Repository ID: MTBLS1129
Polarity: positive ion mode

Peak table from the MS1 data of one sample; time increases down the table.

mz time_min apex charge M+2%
847.059 2.60 6.5e3 3 -
837.407 2.60 6.4e3 2 -
733.517 2.60 6.4e3 - -
718.352 2.60 6.2e3 - -
843.407 2.60 6.1e3 - -
789.072 2.60 6.1e3 - -
661.346 2.60 6.0e3 - -
847.230 2.60 5.9e3 - -
594.439 2.60 5.7e3 - -
691.351 2.60 5.6e3 - -
641.577 2.60 5.6e3 - -
838.570 2.60 5.5e3 - -
993.098 2.61 3.9e4 - -
715.788 2.61 3.4e4 - -
695.073 2.61 3.3e4 - -
621.953 2.61 2.6e4 - -
619.070 2.61 2.3e4 - -
831.751 2.61 2.2e4 3 -
840.738 2.61 2.0e4 3 -
715.067 2.61 2.0e4 1 -
715.928 2.61 1.8e4 - -
618.949 2.61 1.6e4 2 -
642.480 2.61 1.6e4 - -
840.569 2.61 1.5e4 3 -
626.188 2.61 1.4e4 - -
679.072 2.61 1.4e4 - -
831.586 2.61 1.3e4 3 -
642.622 2.61 1.3e4 - -
713.075 2.61 1.3e4 - -
552.510 2.61 1.3e4 - -
838.250 2.61 1.3e4 - -
713.216 2.61 1.2e4 - -
810.755 2.61 1.2e4 - -
679.219 2.61 1.2e4 - -
625.943 2.61 1.1e4 - -
749.218 2.61 1.1e4 3 -
792.080 2.61 1.1e4 - -
552.287 2.61 1.1e4 3 -
837.076 2.61 1.0e4 - -
997.694 2.61 1.0e4 1 -
